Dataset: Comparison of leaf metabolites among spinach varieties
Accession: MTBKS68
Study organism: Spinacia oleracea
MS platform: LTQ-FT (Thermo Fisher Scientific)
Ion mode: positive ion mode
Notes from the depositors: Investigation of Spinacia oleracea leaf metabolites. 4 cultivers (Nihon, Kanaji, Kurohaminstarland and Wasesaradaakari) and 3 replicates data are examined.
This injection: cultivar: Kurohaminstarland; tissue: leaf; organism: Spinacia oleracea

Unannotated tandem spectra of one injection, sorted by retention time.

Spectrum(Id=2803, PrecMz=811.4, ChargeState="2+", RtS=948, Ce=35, mz_values=[308.1, 439.4, 456.2, 666.4, 680.2, 681.0, 722.7, 723.4, 727.7, 728.4, 736.7, 737.4, 788.3, 788.9, 793.7, 794.5, 801.7, 994.5, 995.6, 1065.6, 1066.5, 1067.5, 1164.5, 1165.5, 1166.6, 1221.5, 1222.5, 1223.6], intensity_values=[4, 3, 3, 21, 63, 18, 14, 6, 3, 5, 100, 35, 15, 5, 13, 5, 2, 3, 5, 5, 10, 4, 10, 21, 6, 3, 7, 3])

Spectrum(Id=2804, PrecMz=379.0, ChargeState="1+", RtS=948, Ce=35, mz_values=[310.1, 311.0], intensity_values=[42, 100])

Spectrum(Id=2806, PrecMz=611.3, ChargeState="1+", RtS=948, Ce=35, mz_values=[175.2, 195.3, 196.2, 197.2, 236.2, 237.2, 365.3, 366.2, 367.2, 368.3, 369.2, 370.3, 381.3, 397.2, 398.2, 399.3, 436.3, 437.3, 438.3, 448.3, 449.2, 450.2, 561.8, 578.4, 579.2, 593.1, 594.2, 601.8], intensity_values=[3, 8, 10, 3, 3, 4, 4, 5, 12, 4, 7, 8, 3, 38, 52, 81, 7, 6, 12, 22, 58, 100, 3, 3, 40, 9, 5, 6])

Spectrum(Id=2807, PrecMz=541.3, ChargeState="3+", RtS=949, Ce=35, mz_values=[379.1, 404.7, 456.2, 465.4, 476.1, 482.5, 484.0, 485.7, 491.4, 497.9, 509.8, 524.6, 525.8, 530.8, 582.6, 614.5, 626.3, 630.3, 631.0, 680.0, 736.5, 737.5, 794.4, 808.4], intensity_values=[4, 1, 2, 5, 1, 1, 1, 1, 15, 4, 9, 1, 5, 1, 1, 2, 2, 2, 1, 5, 100, 10, 2, 1])

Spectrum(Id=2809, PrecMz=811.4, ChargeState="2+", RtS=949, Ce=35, mz_values=[308.2, 439.1, 456.2, 666.2, 667.0, 679.8, 680.5, 722.8, 723.5, 728.0, 728.6, 737.0, 787.8, 788.5, 793.6, 794.3, 802.0, 994.4, 995.5, 1065.4, 1066.5, 1067.5, 1164.4, 1165.5, 1166.5, 1221.6, 1222.6, 1223.5], intensity_values=[2, 1, 2, 10, 4, 8, 38, 10, 3, 4, 2, 100, 1, 17, 9, 2, 3, 2, 4, 3, 6, 2, 7, 14, 7, 3, 5, 3])

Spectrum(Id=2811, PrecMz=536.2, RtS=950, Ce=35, mz_values=[162.6, 177.1, 195.1, 229.4, 270.1, 308.2, 310.5, 325.1, 338.6, 339.2, 352.7, 354.2, 355.5, 356.6, 377.4, 390.9, 419.2, 421.2, 436.4, 469.4, 474.1, 482.4, 499.5, 503.2, 509.1, 518.2, 518.8, 520.4], intensity_values=[2, 23, 100, 3, 2, 2, 2, 5, 10, 5, 3, 4, 14, 26, 3, 3, 5, 2, 4, 2, 4, 5, 7, 2, 3, 15, 3, 9])

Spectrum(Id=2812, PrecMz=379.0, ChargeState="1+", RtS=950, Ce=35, mz_values=[310.0, 311.0], intensity_values=[30, 100])

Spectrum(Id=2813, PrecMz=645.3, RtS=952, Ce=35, mz_values=[261.0, 267.2, 285.1, 287.1, 303.1, 436.1, 447.1, 459.0, 464.1, 465.0, 483.0, 537.9, 583.2, 601.8, 602.4, 613.2, 626.9, 627.6], intensity_values=[1, 20, 24, 2, 100, 4, 1, 1, 3, 76, 6, 2, 1, 2, 2, 2, 51, 2])

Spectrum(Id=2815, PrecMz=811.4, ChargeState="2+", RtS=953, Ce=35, mz_values=[308.2, 439.1, 666.3, 667.0, 680.2, 681.0, 722.9, 727.8, 728.4, 736.8, 737.4, 780.1, 788.1, 788.7, 793.2, 793.9, 802.1, 994.5, 995.5, 1065.4, 1066.5, 1067.5, 1164.6, 1165.5, 1166.6, 1221.8, 1222.6, 1359.7], intensity_values=[4, 3, 12, 3, 51, 16, 18, 5, 3, 100, 29, 3, 3, 23, 4, 6, 2, 3, 3, 4, 6, 2, 10, 17, 6, 4, 7, 3])

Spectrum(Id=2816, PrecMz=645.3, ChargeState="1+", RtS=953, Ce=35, mz_values=[188.2, 267.2, 285.2, 303.2, 321.0, 403.5, 421.0, 436.1, 465.0, 482.6, 483.2, 494.1, 582.8, 601.8, 609.3, 626.4, 627.0], intensity_values=[1, 11, 26, 100, 1, 2, 2, 4, 63, 1, 4, 1, 2, 2, 2, 6, 45])

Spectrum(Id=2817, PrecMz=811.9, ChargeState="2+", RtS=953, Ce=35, mz_values=[308.2, 658.3, 666.6, 667.4, 680.2, 681.0, 722.3, 723.2, 724.0, 727.7, 728.6, 736.8, 737.5, 738.4, 789.1, 794.1, 794.9, 995.4, 996.5, 1065.8, 1066.6, 1067.5, 1164.5, 1165.5, 1166.5, 1167.5, 1222.6, 1223.5], intensity_values=[3, 3, 21, 4, 24, 52, 3, 20, 6, 3, 12, 48, 100, 4, 27, 16, 3, 3, 4, 5, 4, 6, 8, 9, 19, 6, 4, 8])

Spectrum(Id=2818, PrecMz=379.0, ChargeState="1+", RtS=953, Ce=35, mz_values=[310.0, 311.0], intensity_values=[32, 100])

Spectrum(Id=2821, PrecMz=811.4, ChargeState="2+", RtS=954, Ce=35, mz_values=[308.3, 439.2, 626.3, 666.3, 667.0, 680.3, 680.9, 682.1, 722.9, 728.0, 729.1, 736.7, 737.5, 779.5, 788.4, 792.7, 793.8, 801.9, 994.4, 995.4, 1065.4, 1066.4, 1164.7, 1165.6, 1166.6, 1221.8, 1222.5, 1223.6], intensity_values=[2, 2, 2, 17, 5, 50, 17, 2, 17, 9, 2, 100, 33, 1, 26, 2, 13, 3, 3, 4, 4, 8, 12, 17, 9, 4, 9, 3])

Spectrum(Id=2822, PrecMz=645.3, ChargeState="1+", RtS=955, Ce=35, mz_values=[211.2, 239.0, 241.2, 261.0, 267.2, 285.1, 300.3, 303.2, 421.2, 422.5, 423.3, 426.0, 436.2, 465.0, 483.1, 494.3, 544.0, 557.9, 575.7, 590.5, 599.0, 617.2, 622.1, 623.6, 626.8, 632.1, 633.6, 635.8], intensity_values=[1, 3, 2, 3, 18, 38, 2, 100, 4, 2, 3, 2, 4, 88, 5, 2, 2, 2, 4, 2, 2, 4, 3, 3, 51, 4, 7, 4])

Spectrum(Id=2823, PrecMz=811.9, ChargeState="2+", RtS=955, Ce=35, mz_values=[308.3, 665.8, 666.7, 667.4, 672.1, 680.1, 680.9, 682.0, 723.3, 728.8, 737.2, 738.0, 789.0, 793.9, 794.6, 802.8, 995.5, 996.4, 1065.6, 1066.5, 1067.5, 1164.6, 1165.5, 1166.5, 1167.7, 1221.6, 1222.6, 1223.6], intensity_values=[2, 4, 9, 3, 2, 21, 35, 2, 13, 5, 100, 21, 24, 5, 4, 2, 2, 3, 2, 6, 4, 4, 7, 13, 3, 2, 4, 5])

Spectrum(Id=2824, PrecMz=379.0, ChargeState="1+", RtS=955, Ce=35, mz_values=[310.0, 311.0], intensity_values=[30, 100])

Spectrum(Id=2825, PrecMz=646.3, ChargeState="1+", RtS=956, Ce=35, mz_values=[201.1, 268.2, 284.9, 286.2, 303.2, 304.1, 422.0, 436.3, 463.8, 464.8, 466.0, 483.5, 484.3, 537.9, 614.4, 621.4, 627.4, 628.3, 629.6], intensity_values=[1, 2, 1, 4, 6, 10, 4, 3, 2, 4, 16, 2, 100, 1, 1, 3, 3, 8, 3])

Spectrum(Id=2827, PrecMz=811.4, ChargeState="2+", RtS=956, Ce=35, mz_values=[308.2, 439.2, 456.1, 538.3, 666.2, 666.9, 679.9, 680.6, 722.9, 727.8, 728.5, 736.5, 737.1, 780.2, 788.4, 793.3, 794.0, 994.3, 995.4, 1065.4, 1066.4, 1067.5, 1164.5, 1165.5, 1166.6, 1221.5, 1222.5, 1223.6], intensity_values=[3, 3, 2, 3, 12, 5, 17, 53, 20, 5, 5, 32, 100, 2, 29, 5, 8, 2, 4, 5, 7, 2, 10, 20, 7, 4, 8, 4])

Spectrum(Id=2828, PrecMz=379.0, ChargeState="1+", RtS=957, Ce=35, mz_values=[310.0, 311.0], intensity_values=[31, 100])

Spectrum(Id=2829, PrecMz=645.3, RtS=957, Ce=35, mz_values=[267.1, 285.1, 286.7, 303.2, 342.2, 405.2, 413.7, 417.6, 421.4, 431.1, 433.3, 434.8, 436.3, 465.0, 482.9, 509.1, 515.5, 540.4, 542.4, 553.2, 583.2, 592.5, 599.6, 616.0, 619.4, 624.8, 626.9, 627.7], intensity_values=[15, 41, 7, 100, 8, 8, 5, 3, 6, 6, 14, 11, 23, 90, 6, 5, 8, 11, 6, 6, 5, 14, 4, 22, 17, 7, 100, 12])

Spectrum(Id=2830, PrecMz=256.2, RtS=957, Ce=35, mz_values=[88.3, 102.4, 130.3, 156.2, 210.3, 214.2, 215.1, 228.3, 238.5, 239.1], intensity_values=[2, 2, 8, 1, 2, 1, 3, 3, 10, 100])

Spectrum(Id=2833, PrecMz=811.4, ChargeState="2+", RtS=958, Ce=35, mz_values=[308.3, 456.2, 538.2, 666.2, 666.9, 680.3, 681.0, 722.8, 723.5, 728.0, 736.9, 737.9, 780.5, 788.5, 793.6, 794.4, 801.8, 994.4, 995.5, 1065.4, 1066.4, 1067.5, 1164.6, 1165.5, 1166.5, 1221.6, 1222.5, 1223.6], intensity_values=[3, 2, 2, 11, 4, 41, 7, 10, 4, 5, 100, 2, 2, 17, 8, 2, 3, 2, 3, 2, 4, 2, 8, 11, 4, 3, 7, 3])

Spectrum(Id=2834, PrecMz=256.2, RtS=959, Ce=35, mz_values=[88.2, 130.3, 131.2, 210.1, 215.1, 228.3, 238.5, 239.2], intensity_values=[1, 6, 1, 3, 3, 2, 11, 100])

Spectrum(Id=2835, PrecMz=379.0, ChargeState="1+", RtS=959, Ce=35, mz_values=[310.0, 310.9], intensity_values=[30, 100])

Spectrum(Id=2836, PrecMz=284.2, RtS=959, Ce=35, mz_values=[239.1, 266.2], intensity_values=[100, 1])

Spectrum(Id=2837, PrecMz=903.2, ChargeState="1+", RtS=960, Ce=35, mz_values=[343.3, 389.1, 551.1], intensity_values=[2, 100, 19])

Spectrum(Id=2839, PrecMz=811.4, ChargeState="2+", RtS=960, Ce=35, mz_values=[308.2, 538.3, 666.2, 666.9, 671.6, 680.2, 681.0, 722.8, 723.5, 728.0, 736.7, 737.5, 788.5, 793.5, 794.4, 801.9, 994.4, 995.3, 1065.6, 1066.5, 1067.5, 1164.6, 1165.5, 1166.5, 1221.5, 1222.5, 1223.6, 1359.7], intensity_values=[3, 2, 11, 4, 3, 50, 13, 15, 5, 7, 100, 31, 21, 10, 4, 2, 3, 3, 5, 7, 3, 8, 18, 6, 3, 8, 2, 2])

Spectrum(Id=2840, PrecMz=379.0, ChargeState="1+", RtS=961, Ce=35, mz_values=[310.0, 311.0], intensity_values=[30, 100])

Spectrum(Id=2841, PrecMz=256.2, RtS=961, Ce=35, mz_values=[102.2, 130.3, 131.4, 200.1, 210.3, 215.2, 228.1, 232.5, 235.6, 239.1], intensity_values=[1, 9, 2, 2, 2, 4, 3, 1, 1, 100])

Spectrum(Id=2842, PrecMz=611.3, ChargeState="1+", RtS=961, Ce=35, mz_values=[174.2, 195.2, 196.1, 236.2, 237.1, 365.3, 366.3, 367.2, 368.3, 369.2, 370.2, 397.2, 398.3, 399.2, 415.3, 435.3, 436.3, 437.3, 438.2, 448.2, 449.2, 450.2, 562.2, 578.2, 579.3, 593.3, 594.2, 601.9], intensity_values=[3, 10, 9, 4, 5, 4, 9, 9, 4, 9, 8, 33, 60, 70, 3, 3, 4, 11, 6, 18, 63, 100, 3, 4, 43, 6, 4, 4])

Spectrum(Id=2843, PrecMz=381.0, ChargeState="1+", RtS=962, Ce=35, mz_values=[311.9, 313.0], intensity_values=[34, 100])

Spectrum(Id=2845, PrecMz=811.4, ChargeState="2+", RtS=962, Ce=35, mz_values=[439.3, 538.2, 555.4, 666.4, 671.8, 680.2, 681.0, 722.8, 723.6, 727.8, 728.5, 736.7, 737.4, 780.5, 788.3, 789.0, 793.6, 994.5, 995.6, 1065.4, 1066.6, 1067.6, 1164.7, 1165.6, 1166.6, 1221.4, 1222.5, 1223.5], intensity_values=[2, 2, 2, 23, 4, 57, 17, 16, 8, 2, 3, 100, 42, 2, 19, 5, 9, 3, 3, 5, 7, 3, 12, 22, 6, 4, 11, 3])

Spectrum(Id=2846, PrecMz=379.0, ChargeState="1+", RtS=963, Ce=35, mz_values=[310.2, 311.0, 361.2], intensity_values=[44, 100, 1])

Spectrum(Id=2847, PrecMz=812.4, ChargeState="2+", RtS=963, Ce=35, mz_values=[308.2, 666.2, 667.1, 680.7, 681.4, 682.0, 723.2, 723.8, 724.6, 728.8, 736.8, 737.7, 738.4, 788.7, 789.5, 794.3, 795.0, 803.1, 1066.4, 1067.5, 1068.4, 1164.6, 1165.5, 1166.5, 1167.5, 1222.6, 1223.6, 1224.6], intensity_values=[3, 7, 17, 53, 31, 11, 7, 8, 3, 8, 36, 100, 16, 4, 26, 10, 5, 3, 6, 4, 3, 3, 9, 12, 10, 3, 6, 8])

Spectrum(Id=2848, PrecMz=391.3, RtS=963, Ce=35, mz_values=[129.4, 149.2, 167.2, 205.2, 205.9, 217.0, 231.4, 237.3, 247.8, 259.2, 260.0, 272.8, 278.9, 293.3, 295.2, 310.2, 314.2, 317.7, 322.0, 324.3, 335.4, 337.8, 345.1, 361.0, 373.0, 379.6, 381.0, 382.6], intensity_values=[3, 100, 23, 3, 5, 4, 3, 3, 3, 3, 4, 5, 28, 3, 4, 5, 4, 4, 5, 6, 3, 3, 4, 3, 20, 9, 3, 4])

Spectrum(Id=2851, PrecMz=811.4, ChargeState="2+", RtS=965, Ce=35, mz_values=[308.2, 456.2, 538.2, 665.7, 666.5, 679.8, 680.5, 681.5, 722.8, 723.4, 728.2, 736.8, 737.4, 788.5, 789.4, 793.4, 794.0, 994.5, 995.5, 1065.4, 1066.4, 1067.5, 1164.5, 1165.5, 1166.5, 1222.0, 1222.6, 1223.7], intensity_values=[3, 3, 2, 4, 18, 15, 55, 2, 14, 5, 7, 100, 34, 20, 3, 5, 5, 2, 5, 5, 7, 2, 9, 23, 4, 4, 7, 2])

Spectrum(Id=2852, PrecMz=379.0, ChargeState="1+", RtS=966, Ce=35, mz_values=[310.0, 311.0], intensity_values=[31, 100])

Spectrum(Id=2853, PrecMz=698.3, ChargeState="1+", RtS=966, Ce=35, mz_values=[257.1, 281.2, 310.3, 317.3, 320.4, 338.9, 356.4, 361.6, 368.1, 385.7, 453.1, 492.4, 504.0, 508.4, 519.3, 537.2, 542.2, 552.4, 554.2, 556.2, 565.3, 610.5, 616.8, 655.1, 668.9, 673.0, 680.3, 682.4], intensity_values=[28, 13, 26, 8, 13, 35, 15, 21, 13, 11, 11, 17, 38, 9, 6, 10, 22, 18, 12, 17, 12, 17, 52, 41, 72, 100, 38, 31])

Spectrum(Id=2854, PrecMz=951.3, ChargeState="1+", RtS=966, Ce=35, mz_values=[389.1, 724.9, 819.8, 933.3], intensity_values=[100, 75, 42, 64])

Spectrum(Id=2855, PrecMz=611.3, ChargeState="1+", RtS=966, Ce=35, mz_values=[195.2, 196.2, 197.1, 224.3, 236.2, 237.2, 287.6, 337.2, 365.3, 366.3, 367.3, 368.2, 369.1, 370.3, 397.3, 398.2, 399.2, 435.2, 436.2, 437.2, 438.3, 448.4, 449.3, 450.2, 566.6, 579.2, 593.3, 594.3], intensity_values=[12, 9, 3, 5, 7, 6, 2, 3, 5, 9, 11, 3, 10, 11, 37, 73, 74, 2, 4, 12, 17, 36, 62, 100, 2, 54, 6, 4])

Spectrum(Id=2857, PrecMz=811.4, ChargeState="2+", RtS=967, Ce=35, mz_values=[308.1, 456.1, 665.7, 666.4, 667.3, 680.2, 681.0, 691.5, 722.8, 723.6, 728.0, 728.9, 736.9, 788.3, 789.0, 793.6, 794.5, 994.5, 995.4, 1065.6, 1066.5, 1164.6, 1165.5, 1166.6, 1221.6, 1222.6, 1223.6, 1359.8], intensity_values=[3, 2, 3, 13, 1, 47, 10, 2, 11, 4, 7, 2, 100, 13, 5, 8, 2, 2, 2, 4, 7, 7, 12, 5, 5, 6, 2, 1])

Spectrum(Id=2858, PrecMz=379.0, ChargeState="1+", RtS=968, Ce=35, mz_values=[310.0, 311.0], intensity_values=[31, 100])

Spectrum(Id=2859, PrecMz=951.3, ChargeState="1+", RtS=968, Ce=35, mz_values=[422.6, 653.2, 933.9], intensity_values=[40, 13, 100])

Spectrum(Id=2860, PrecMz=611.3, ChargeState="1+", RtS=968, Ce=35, mz_values=[175.3, 195.1, 196.1, 197.1, 225.1, 236.1, 237.2, 349.3, 365.3, 366.2, 367.2, 368.2, 369.1, 370.3, 397.2, 398.2, 399.2, 405.1, 415.2, 436.2, 437.0, 438.2, 448.2, 449.2, 450.3, 578.8, 579.4, 594.2], intensity_values=[4, 10, 11, 4, 3, 7, 4, 6, 5, 6, 7, 4, 7, 9, 31, 59, 80, 3, 3, 4, 9, 10, 15, 54, 100, 14, 31, 6])

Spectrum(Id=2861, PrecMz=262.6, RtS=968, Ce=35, mz_values=[130.2, 216.2, 229.6, 230.3, 231.0, 238.6, 239.2, 253.8], intensity_values=[3, 4, 8, 4, 1, 100, 15, 8])

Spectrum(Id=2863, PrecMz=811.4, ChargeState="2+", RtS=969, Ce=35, mz_values=[308.2, 658.5, 666.2, 666.9, 672.0, 680.3, 681.5, 691.6, 723.0, 727.7, 728.5, 736.9, 738.0, 788.7, 793.6, 794.6, 802.2, 994.3, 995.4, 1065.5, 1066.5, 1164.5, 1165.5, 1166.5, 1222.3, 1223.5, 1359.7, 1360.6], intensity_values=[3, 2, 10, 3, 2, 50, 3, 1, 14, 4, 3, 100, 2, 19, 10, 1, 2, 2, 4, 4, 7, 7, 13, 5, 8, 2, 2, 1])

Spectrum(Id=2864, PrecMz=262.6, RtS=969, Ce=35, mz_values=[130.2, 207.2, 216.2, 217.3, 229.7, 231.3, 238.7, 244.1, 253.9], intensity_values=[2, 2, 5, 1, 6, 2, 100, 1, 6])

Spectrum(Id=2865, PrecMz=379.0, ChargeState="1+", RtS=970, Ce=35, mz_values=[310.0, 311.0], intensity_values=[34, 100])

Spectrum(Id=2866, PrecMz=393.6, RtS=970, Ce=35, mz_values=[150.1, 167.3, 197.7, 245.1, 246.1, 247.0, 259.1, 263.2, 264.3, 301.4, 305.9, 312.3, 318.2, 319.3, 324.7, 332.1, 343.5, 345.0, 346.4, 347.0, 357.1, 364.2, 364.9, 375.3, 376.0, 378.0, 380.0, 382.4], intensity_values=[2, 2, 4, 7, 12, 5, 5, 2, 5, 3, 2, 8, 2, 3, 2, 3, 2, 4, 2, 100, 2, 10, 7, 3, 3, 2, 2, 5])

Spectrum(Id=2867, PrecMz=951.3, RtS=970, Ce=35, mz_values=[498.1, 725.5, 923.8], intensity_values=[100, 55, 29])

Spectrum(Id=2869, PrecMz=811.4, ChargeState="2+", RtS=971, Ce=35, mz_values=[308.1, 456.3, 666.2, 666.9, 671.8, 680.2, 681.0, 682.4, 714.1, 722.9, 727.7, 728.4, 736.9, 737.9, 788.5, 793.5, 994.5, 995.4, 1065.4, 1066.5, 1164.6, 1165.6, 1166.6, 1183.0, 1221.7, 1222.6, 1223.7, 1359.3], intensity_values=[3, 2, 10, 6, 2, 42, 15, 2, 2, 11, 5, 3, 100, 4, 19, 8, 2, 2, 3, 5, 7, 15, 4, 2, 2, 5, 3, 1])
